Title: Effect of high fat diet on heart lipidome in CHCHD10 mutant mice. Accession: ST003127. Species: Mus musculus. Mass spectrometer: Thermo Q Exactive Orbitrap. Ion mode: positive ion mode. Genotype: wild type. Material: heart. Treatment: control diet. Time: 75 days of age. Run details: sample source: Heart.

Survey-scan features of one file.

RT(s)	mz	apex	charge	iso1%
366	552.3836	3.3e5	-	-
367	560.3102	2.8e6	1	27
367	399.3572	5.5e5	-	-
367	644.4932	5.0e5	-	-
367	524.3348	5.0e5	-	-
367	702.5349	2.5e5	-	-
368	1039.6677	2.9e6	1	34
368	581.3632	6.9e5	-	-
368	496.4191	5.9e5	-	-
369	1017.6851	5.9e6	1	59
369	603.2977	1.3e6	-	-
369	515.3123	1.1e6	-	-
369	580.2918	1.1e6	-	-
369	636.3857	6.0e5	-	-
369	536.4151	5.5e5	-	-
369	627.4076	2.7e5	-	-
370	478.3274	3.7e6	1	33
370	1029.6255	2.7e6	1	59
370	765.9858	2.3e6	2	54
370	586.3076	1.8e6	-	-
370	1098.6290	7.2e5	-	-
370	598.2641	6.0e5	-	-
370	576.2800	3.1e5	-	-
372	580.3597	1.9e6	-	-
372	372.3187	1.0e6	-	-
372	651.4441	7.8e5	-	-
373	638.2779	6.0e5	-	-
373	515.8132	4.6e5	-	-
374	594.3748	2.0e6	1	42
374	600.4665	6.4e5	-	-
374	619.2724	6.0e5	-	-
374	526.4306	5.4e5	-	-
374	530.3230	4.7e5	-	-
375	1046.7113	4.6e6	1	52
375	520.3402	7.4e5	-	-
375	1062.6844	4.7e5	-	-
376	511.3870	1.4e6	1	38
376	470.3826	8.8e5	1	37
376	570.4555	7.3e5	-	-
376	504.3437	6.5e5	-	-
376	1023.7220	5.6e5	-	-
376	510.3363	4.0e5	-	-
376	606.3746	4.0e5	-	-
377	1079.7703	4.3e6	1	54
377	1056.7826	1.3e6	-	-
377	346.3323	1.1e6	-	-
377	527.3855	9.2e5	-	-
377	619.3669	9.1e5	-	-
377	566.3473	8.5e5	-	-
377	636.3574	7.9e5	-	-
377	1015.7408	7.2e5	-	-
377	570.3538	7.0e5	-	-
377	613.3508	5.2e5	-	-
377	810.5981	5.2e5	-	-
377	614.4824	5.0e5	-	-
377	1078.7623	4.8e5	-	-
379	1050.7449	6.1e6	1	60
379	1072.7270	2.5e6	1	54
379	550.3738	2.5e6	-	-
379	548.3701	2.1e6	1	41
379	1043.7000	1.2e6	1	49
379	556.4405	5.8e5	-	-
379	486.3449	5.5e5	-	-
379	684.5039	5.3e5	-	-
379	612.3230	4.8e5	-	-
379	489.3582	4.3e5	-	-
379	550.3509	4.1e5	-	-
379	760.5826	3.4e5	-	-
380	560.3099	4.9e6	1	28
380	286.3097	7.2e5	1	19
380	620.3907	5.0e5	-	-
380	1065.6832	4.8e5	-	-
380	671.3372	3.0e5	-	-
380	339.2884	2.9e5	-	-
380	509.3010	2.5e5	-	-
381	982.6826	5.1e5	-	-
381	1004.6645	4.6e5	-	-
381	629.3146	4.5e5	-	-
382	445.1196	3.0e5	-	-
382	730.5287	2.9e5	-	-
382	975.6387	2.6e5	-	-
383	476.2738	2.3e6	1	23
383	463.1297	5.0e5	1	49
383	313.2729	4.6e5	-	-
383	492.2475	4.5e5	-	-
383	371.1004	4.2e5	-	-
383	436.2814	3.8e5	-	-
383	646.4067	2.7e5	-	-
384	498.2557	7.5e5	1	16
384	608.3907	4.9e5	1	29
386	512.4150	5.4e5	1	30
386	686.5033	2.9e5	-	-
387	309.2418	4.7e5	1	24
387	564.3653	4.5e5	1	43
388	666.4324	1.1e6	1	38
388	392.3125	1.0e6	1	24
388	415.3884	7.1e5	1	28
388	408.2865	7.0e5	1	29
388	622.4066	6.6e5	1	45
388	638.4382	4.4e5	1	36
388	309.3257	4.1e5	1	19
388	940.6357	4.1e5	1	44
389	538.3492	2.4e6	1	31
389	562.3470	5.2e5	1	32
389	547.2896	4.6e5	-	-
389	438.3784	3.5e5	-	-
389	688.4140	3.4e5	1	38
389	599.3024	2.8e5	-	-
389	354.3359	2.7e5	1	19
389	672.4220	2.6e5	1	42
390	486.3454	4.3e6	-	-
390	973.6953	4.0e6	1	55
390	540.3653	2.2e6	1	32
390	995.6773	2.2e6	1	54
390	531.3153	2.1e6	1	25
390	525.3082	2.1e6	-	-
390	346.3325	1.0e6	1	19
390	1017.6583	8.4e5	1	56
390	972.6895	5.5e5	-	-
390	1037.7240	3.7e5	1	42
390	1039.6412	3.6e5	1	61
390	648.4224	3.6e5	1	30
390	1011.6467	3.6e5	1	53
390	642.4774	3.5e5	1	43
390	1004.6637	3.5e5	1	55
390	982.6820	2.8e5	1	52
390	994.6717	2.7e5	-	-
390	1030.6796	2.7e5	1	69
391	336.3253	2.2e6	1	23
391	469.3409	1.1e6	1	33
391	966.6512	1.1e6	1	63
391	376.3178	9.3e5	1	27
391	468.3887	6.3e5	1	26
391	570.3524	5.3e5	1	30
391	518.2658	3.9e5	1	29
391	593.2867	3.4e5	1	33
391	392.2919	3.3e5	-	-
391	1015.7419	3.1e5	1	59
391	870.5479	2.8e5	1	60
391	543.2716	2.6e5	1	34
393	548.3702	3.0e6	1	33
393	502.2894	2.0e6	1	25
393	988.6327	6.8e5	1	48
393	508.3270	6.5e5	-	-
393	319.2990	3.7e5	1	24
393	399.3939	3.6e5	1	25
393	532.3368	3.3e5	1	33
393	487.3149	2.7e5	-	-
394	524.2718	4.4e5	1	23
395	502.3259	9.7e5	1	34
395	1109.6614	4.3e5	1	54
395	518.3004	4.1e5	1	22
395	1087.6784	2.6e5	1	54
396	583.3233	4.0e6	1	32
396	341.3044	7.5e5	1	23
396	403.2836	3.8e5	-	-
396	312.3619	2.5e5	1	18
397	601.3338	2.7e6	1	34
397	742.4998	2.0e6	1	53
397	623.3158	1.9e6	1	32
397	645.2977	6.2e5	1	33
397	741.4779	4.5e5	-	-
397	598.4514	3.1e5	1	45
397	536.3704	2.5e5	1	30
399	714.4674	6.1e6	1	48
399	735.3967	2.1e6	1	43
399	719.4227	1.4e6	1	52
399	424.3624	4.6e5	1	28
400	658.5089	3.9e5	1	33
400	1061.5624	2.8e5	1	50
401	659.2857	6.5e6	1	42
401	675.2600	6.3e6	1	37
401	697.3604	5.4e6	1	40
401	724.4087	5.1e6	1	42
401	526.3133	2.9e6	1	29
401	681.3417	2.2e6	-	-
401	700.3124	1.9e6	1	37
401	710.3930	1.6e6	1	38
401	696.3796	1.6e6	-	-
401	426.3569	1.1e6	1	29
401	695.3570	8.4e5	-	-
401	548.2948	7.0e5	1	31
401	597.3323	5.0e5	1	31
401	581.2412	4.7e5	1	25
401	680.3469	4.4e5	-	-
401	678.3309	4.3e5	1	33
401	636.4228	4.2e5	1	45
401	792.4099	4.1e5	1	70
401	668.4933	3.3e5	1	35
401	570.2776	3.0e5	1	13
401	878.5827	2.7e5	1	45
402	352.3203	2.9e6	1	23
402	374.3023	6.5e5	1	26
402	335.2938	5.8e5	1	30
402	397.3784	3.2e5	1	23
403	554.4251	3.0e5	1	27
404	358.3673	2.8e6	1	23
404	425.2655	1.2e6	1	31
404	506.3603	1.0e6	1	31
404	441.2395	8.4e5	1	32
404	420.3101	3.6e5	1	31
406	482.3601	5.4e6	1	27
406	623.3483	1.1e6	1	36
406	645.3301	3.2e5	1	40
406	504.3407	2.9e5	1	30
407	532.3368	5.1e5	1	35
407	452.3729	4.6e5	1	31
408	738.5356	3.6e5	1	36
408	380.3365	3.0e5	1	25
412	536.3712	3.8e5	1	28
413	508.3763	2.0e6	1	29
413	460.2798	1.1e6	1	21
414	438.2978	4.6e6	1	23
414	650.4391	1.4e6	1	36
414	482.2621	4.2e5	1	23
415	694.5107	3.2e5	1	47
422	650.4828	3.7e5	1	37
423	464.3135	2.0e6	1	25
424	486.2954	4.6e5	1	26
425	454.3889	8.2e5	1	27
428	298.3465	6.1e6	1	22
428	311.2578	3.3e5	1	20
429	482.4047	4.3e5	-	-
429	624.3867	3.3e5	1	31
429	606.4570	2.7e5	1	34
430	284.3309	6.4e6	1	21
430	546.3528	1.8e6	1	28
430	638.4023	7.1e5	1	35
430	562.3267	3.5e5	1	33
434	563.2653	2.6e5	1	37
435	270.3153	2.0e6	1	20
435	550.3868	4.5e5	1	30
438	916.6563	3.5e5	1	58
439	327.3004	8.2e5	1	18
439	587.3487	4.6e5	1	31
439	565.3670	3.2e5	1	24
443	423.4305	5.3e5	-	-
445	872.6289	1.3e6	1	40
445	554.1756	1.2e6	1	38
445	371.1005	6.9e5	-	-
445	666.3094	6.7e5	-	-
445	341.3155	2.7e5	-	-
446	608.3919	1.3e6	1	32
446	687.2788	4.8e5	-	-
446	540.4461	3.9e5	-	-
446	299.2576	3.0e5	-	-
447	622.4074	1.9e6	1	34
447	1154.6928	1.2e6	1	43
447	543.3425	9.8e5	2	82
447	637.3393	4.8e5	-	-
447	806.5681	4.4e5	-	-
448	506.3583	2.4e6	1	23
448	614.3400	2.0e6	1	29
448	631.3291	2.0e6	1	24
448	1085.6888	1.7e6	1	73
448	808.0330	1.6e6	2	75
448	679.4756	1.0e6	1	24
448	1070.2164	8.9e5	-	-
448	648.4227	5.6e5	-	-
448	420.3314	5.4e5	-	-
448	552.3287	5.4e5	-	-
450	604.3096	5.6e5	-	-
450	626.2957	4.5e5	-	-
450	780.5562	4.5e5	2	88
450	758.5606	4.4e5	-	-
450	582.4220	4.1e5	-	-
450	568.3358	3.0e5	-	-
451	828.6026	2.3e6	1	47
451	374.3622	9.0e5	1	20
451	482.3243	8.7e5	-	-
451	608.3236	8.5e5	1	41
451	647.3024	4.9e5	-	-
451	682.3278	4.2e5	-	-
451	625.3117	3.5e5	-	-
451	688.2833	2.5e5	-	-
452	550.3858	3.7e6	1	31
452	854.5525	5.0e5	-	-
452	630.3056	3.4e5	-	-
452	623.2878	3.0e5	-	-
452	674.4380	2.8e5	-	-
452	705.3261	2.6e5	-	-
452	427.3897	2.6e5	-	-
452	644.3259	2.5e5	-	-
453	609.3944	2.6e5	-	-
454	572.3675	3.4e5	-	-
457	830.5529	3.1e5	1	43
457	810.0791	2.6e5	-	-
458	784.5772	4.1e6	1	44
458	714.5354	5.4e5	1	49
459	300.2895	6.5e5	1	19
461	694.4649	5.6e5	1	40
465	314.3414	2.7e6	1	22
466	740.5510	6.2e6	1	42
466	670.5100	6.5e5	1	40
466	650.4386	4.4e5	1	40
467	504.3056	6.5e6	1	25
467	526.2876	2.1e6	1	24
467	963.6400	1.1e6	1	52
467	985.6218	8.2e5	1	46
467	354.3362	8.1e5	1	22
467	520.2804	7.3e5	1	25
467	464.3132	7.0e5	1	29
467	341.3046	5.5e5	1	23
467	1007.6037	4.7e5	1	47
467	611.2655	3.4e5	1	32
467	588.2582	2.7e5	1	27
467	1029.5857	2.5e5	1	57
467	594.2752	2.5e5	-	-
469	336.3257	5.0e5	1	26
469	376.3182	4.3e5	-	-
469	542.2616	3.7e5	1	30
469	838.5984	2.7e5	2	91
470	566.3813	3.2e5	1	36
472	326.3051	9.0e5	1	20
472	496.4207	3.4e5	1	23
472	513.2766	3.1e5	1	35
473	492.3471	3.2e5	1	44
475	626.4837	5.9e5	1	37
476	373.2113	3.9e5	1	29
476	435.1819	2.8e5	1	28
477	538.3869	5.9e5	1	33
477	664.4544	2.7e5	1	40
478	954.6724	2.8e5	1	56
483	625.3648	1.1e6	1	36
483	508.3765	5.4e5	1	32
483	647.3469	3.2e5	1	34
483	806.5699	3.0e5	1	59
485	582.4578	4.7e5	1	31
485	728.5526	2.5e5	1	40
488	910.6464	3.7e5	1	54
493	684.5255	3.2e5	1	36
494	806.5692	3.0e5	1	50
496	538.3867	2.3e6	1	28
496	538.4303	3.0e5	1	38
497	678.4701	8.7e5	1	41
497	282.2789	7.5e5	1	19
497	866.6198	4.8e5	1	52
498	510.3917	1.3e6	1	28
499	431.3839	2.6e6	1	27
499	408.3080	2.3e6	1	22
499	424.2819	1.1e6	1	23
499	270.2424	3.8e5	1	19
501	430.3636	4.9e5	1	23
501	444.3309	2.8e5	1	23
501	271.2265	2.5e5	1	18
502	902.3935	6.1e6	1	61
502	930.4250	4.1e6	1	58
502	907.3488	3.0e6	1	57
502	986.4875	1.7e6	1	63
502	923.3227	1.0e6	1	65
502	972.4721	9.1e5	1	60
502	929.4049	5.1e5	-	-
502	958.4565	3.2e5	1	73
502	944.4411	2.9e5	1	59
502	411.1815	2.7e5	1	25
502	943.4200	2.6e5	-	-
503	640.4989	4.5e5	1	34
504	564.4467	6.3e6	1	33
504	790.5585	8.7e5	1	47
508	386.3255	1.8e6	1	23
508	448.2961	4.7e5	1	24
508	757.6480	4.1e5	1	41
508	822.5939	4.0e5	1	49
508	836.6002	3.0e5	1	52
508	402.2996	2.8e5	1	23
509	466.3292	2.9e6	1	25
509	488.3111	7.1e5	1	27
509	838.5591	4.9e5	-	-
509	456.4046	3.5e5	1	32
509	510.2932	3.3e5	1	23
509	482.4205	2.7e5	1	35
514	596.4735	3.0e5	1	35
517	520.4213	3.5e6	1	30
517	503.3943	2.5e5	1	24
520	326.3781	1.0e6	1	22
524	312.3624	1.2e6	1	22
524	424.2822	6.2e5	1	28
524	628.1949	5.9e5	1	55
524	270.2426	2.8e5	1	20
525	431.3842	1.7e6	1	24
525	408.3083	1.3e6	1	28
525	790.5591	9.5e5	1	48
525	430.3640	4.3e5	1	25
525	394.2164	2.5e5	1	21
527	523.3607	8.4e5	-	-
527	518.4054	5.8e5	1	31
528	968.2279	2.6e5	1	32
528	552.4469	2.5e5	1	32
529	816.5741	2.7e5	-	-
530	476.3947	1.2e6	1	29
530	298.3468	6.6e5	1	21
530	459.3679	3.9e5	1	25
530	481.3502	2.7e5	1	30
530	309.2787	2.5e5	-	-
533	839.5626	2.7e5	-	-
534	549.3765	3.0e5	1	33
534	846.5631	2.7e5	1	49
535	544.4212	3.0e5	1	34
538	565.3663	3.1e5	1	32
540	786.5953	2.7e5	1	45
